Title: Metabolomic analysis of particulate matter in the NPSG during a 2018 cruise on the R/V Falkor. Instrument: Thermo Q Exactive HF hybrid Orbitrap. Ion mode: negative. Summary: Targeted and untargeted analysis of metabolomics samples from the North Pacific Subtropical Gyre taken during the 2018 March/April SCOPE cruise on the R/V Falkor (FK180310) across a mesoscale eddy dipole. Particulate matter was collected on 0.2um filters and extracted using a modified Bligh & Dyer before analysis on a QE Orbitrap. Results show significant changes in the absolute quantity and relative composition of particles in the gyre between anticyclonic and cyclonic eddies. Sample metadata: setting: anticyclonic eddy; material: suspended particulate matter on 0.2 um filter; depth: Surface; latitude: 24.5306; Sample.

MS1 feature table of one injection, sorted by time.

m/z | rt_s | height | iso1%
161.046 | 266 | 9.6e4 | -
99.019 | 267 | 1.7e5 | -
78.918 | 267 | 1.7e5 | -
101.023 | 267 | 1.5e5 | -
100.039 | 267 | 1.4e5 | -
285.135 | 267 | 1.2e5 | -
205.160 | 267 | 8.6e4 | -
164.071 | 268 | 3.1e5 | -
284.268 | 268 | 2.6e5 | -
331.177 | 268 | 1.9e5 | -
373.187 | 268 | 1.8e5 | -
305.124 | 268 | 1.8e5 | -
243.087 | 268 | 1.8e5 | -
257.140 | 268 | 1.6e5 | -
301.129 | 268 | 1.5e5 | -
345.156 | 268 | 1.3e5 | -
293.161 | 268 | 1.3e5 | -
191.092 | 268 | 1.2e5 | -
108.019 | 268 | 1.2e5 | -
198.078 | 269 | 1.6e5 | -
277.166 | 269 | 1.4e5 | -
349.187 | 269 | 1.2e5 | -
247.082 | 269 | 1.1e5 | -
93.008 | 269 | 9.8e4 | -
82.040 | 270 | 4.5e5 | -
82.029 | 270 | 4.4e5 | -
163.062 | 270 | 2.8e5 | -
61.036 | 270 | 2.3e5 | -
133.051 | 270 | 2.3e5 | -
110.035 | 270 | 2.1e5 | -
60.976 | 270 | 1.9e5 | -
299.150 | 270 | 1.7e5 | -
114.019 | 270 | 1.6e5 | -
61.009 | 270 | 1.4e5 | -
137.060 | 270 | 7.7e4 | -
134.071 | 270 | 1.6e5 | -
149.046 | 270 | 1.0e5 | -
359.171 | 270 | 9.7e4 | -
325.185 | 270 | 9.6e4 | -
60.870 | 271 | 6.0e5 | -
172.007 | 272 | 2.5e5 | -
560.876 | 272 | 2.3e5 | -
227.129 | 272 | 1.8e5 | -
124.998 | 272 | 1.2e5 | -
231.123 | 272 | 1.1e5 | -
60.979 | 273 | 1.4e5 | -
197.081 | 273 | 7.9e4 | -
65.997 | 274 | 3.9e5 | -
61.027 | 274 | 3.0e5 | -
171.067 | 274 | 2.9e5 | -
60.957 | 274 | 2.3e5 | -
138.066 | 274 | 2.2e5 | -
363.167 | 274 | 1.5e5 | -
97.040 | 274 | 1.5e5 | -
83.049 | 274 | 1.3e5 | -
146.071 | 274 | 1.2e5 | -
169.086 | 274 | 1.1e5 | -
150.055 | 274 | 9.5e4 | -
185.118 | 274 | 7.9e4 | -
61.004 | 275 | 1.4e5 | -
61.009 | 277 | 1.9e5 | -
125.035 | 277 | 1.7e5 | -
113.060 | 279 | 2.5e5 | -
84.008 | 279 | 1.4e5 | -
117.055 | 280 | 1.2e5 | -
319.140 | 280 | 9.7e4 | -
60.016 | 280 | 1.3e5 | -
146.965 | 281 | 3.7e5 | -
125.060 | 281 | 7.3e4 | -
61.027 | 282 | 2.0e5 | -
235.954 | 282 | 1.5e5 | -
82.040 | 283 | 6.5e5 | -
68.013 | 283 | 5.3e5 | -
148.051 | 283 | 5.1e5 | -
130.040 | 283 | 4.9e5 | -
136.051 | 283 | 4.2e5 | -
134.035 | 283 | 4.1e5 | -
131.035 | 283 | 4.0e5 | -
111.055 | 283 | 3.7e5 | -
121.051 | 283 | 3.0e5 | -
118.040 | 283 | 3.0e5 | -
157.051 | 283 | 2.8e5 | -
110.035 | 283 | 2.7e5 | -
99.019 | 283 | 2.6e5 | -
227.372 | 283 | 2.2e5 | -
329.161 | 283 | 1.1e5 | -
119.034 | 284 | 1.4e5 | -
157.086 | 286 | 1.3e5 | -
249.098 | 286 | 1.1e5 | -
61.004 | 287 | 1.9e5 | -
227.201 | 287 | 1.4e5 | -
135.030 | 288 | 1.6e5 | -
225.113 | 288 | 8.8e4 | -
226.083 | 289 | 1.0e5 | -
117.091 | 289 | 9.0e4 | -
61.009 | 290 | 1.8e5 | -
147.066 | 290 | 1.6e5 | -
146.072 | 290 | 1.4e5 | -
116.933 | 291 | 3.0e5 | -
290.133 | 291 | 1.1e5 | -
349.187 | 291 | 9.3e4 | -
301.129 | 292 | 9.6e4 | -
215.837 | 292 | 1.7e5 | -
215.165 | 292 | 1.4e5 | -
95.024 | 292 | 1.2e5 | -
134.981 | 292 | 8.5e4 | -
124.998 | 293 | 1.1e5 | -
299.150 | 295 | 1.3e5 | -
60.870 | 296 | 6.0e5 | -
188.905 | 296 | 1.2e5 | -
157.015 | 297 | 8.6e4 | -
243.160 | 297 | 8.0e4 | -
61.027 | 300 | 2.8e5 | -
79.956 | 300 | 1.4e5 | -
238.949 | 300 | 9.5e4 | -
61.010 | 301 | 1.5e5 | -
199.134 | 301 | 1.1e5 | -
172.976 | 301 | 9.3e4 | -
101.023 | 302 | 1.8e5 | -
80.916 | 302 | 1.0e5 | -
60.870 | 302 | 6.5e5 | -
120.056 | 302 | 3.9e5 | -
118.040 | 302 | 2.7e5 | -
131.035 | 302 | 2.4e5 | -
147.066 | 302 | 1.7e5 | -
198.078 | 302 | 1.1e5 | -
96.984 | 302 | 1.1e5 | -
119.034 | 302 | 1.1e5 | -
123.044 | 302 | 9.2e4 | -
122.035 | 304 | 1.4e5 | -
151.039 | 304 | 1.2e5 | -
60.967 | 305 | 6.6e5 | -
114.019 | 305 | 1.9e5 | -
99.019 | 305 | 1.3e5 | -
95.024 | 305 | 1.3e5 | -
93.008 | 305 | 1.1e5 | -
137.035 | 305 | 9.4e4 | -
61.017 | 306 | 6.4e5 | -
87.008 | 307 | 6.4e5 | -
273.135 | 307 | 5.9e5 | -
217.108 | 307 | 4.8e5 | -
243.124 | 307 | 4.8e5 | -
149.994 | 307 | 4.3e5 | -
245.103 | 307 | 3.9e5 | -
317.161 | 307 | 3.9e5 | -
249.970 | 307 | 3.2e5 | -
85.028 | 307 | 3.2e5 | -
347.172 | 307 | 3.2e5 | -
99.044 | 307 | 3.1e5 | -
60.957 | 307 | 2.8e5 | -
275.150 | 307 | 2.7e5 | -
315.145 | 307 | 2.6e5 | -
375.203 | 307 | 2.2e5 | -
331.177 | 307 | 2.2e5 | -
217.072 | 307 | 2.2e5 | -
107.024 | 307 | 2.2e5 | -
301.166 | 307 | 2.1e5 | -
305.124 | 307 | 2.1e5 | -
243.087 | 307 | 2.0e5 | -
329.161 | 307 | 2.0e5 | -
80.011 | 307 | 2.0e5 | -
311.169 | 307 | 1.8e5 | -
199.097 | 307 | 1.6e5 | -
331.140 | 307 | 1.6e5 | -
154.946 | 307 | 1.5e5 | -
137.940 | 307 | 1.5e5 | -
345.156 | 307 | 1.4e5 | -
301.130 | 307 | 1.4e5 | -
231.124 | 307 | 1.3e5 | -
239.140 | 307 | 1.3e5 | -
317.125 | 307 | 9.7e4 | -
375.166 | 307 | 8.7e4 | -
130.086 | 308 | 4.8e5 | -
560.876 | 308 | 1.7e5 | -
349.187 | 308 | 1.3e5 | -
357.192 | 308 | 1.2e5 | -
373.187 | 309 | 1.6e5 | -
290.133 | 309 | 1.4e5 | -
277.166 | 309 | 1.3e5 | -
61.004 | 310 | 1.9e5 | -
125.060 | 310 | 9.3e4 | -
393.213 | 310 | 9.1e4 | -
293.161 | 311 | 1.0e5 | -
133.984 | 311 | 9.5e4 | -
130.086 | 313 | 4.7e5 | -
285.135 | 313 | 1.3e5 | -
389.182 | 315 | 1.7e5 | -
60.977 | 315 | 1.4e5 | -
203.056 | 315 | 1.3e5 | -
152.001 | 317 | 1.4e5 | -
96.056 | 317 | 1.2e5 | -
433.244 | 317 | 9.1e4 | -
172.976 | 318 | 1.1e5 | -
274.138 | 318 | 9.3e4 | -
137.940 | 319 | 1.0e5 | -
205.160 | 319 | 8.3e4 | -
169.050 | 319 | 7.7e4 | -
61.009 | 320 | 2.0e5 | -
60.974 | 320 | 1.7e5 | -
120.056 | 321 | 4.5e5 | -
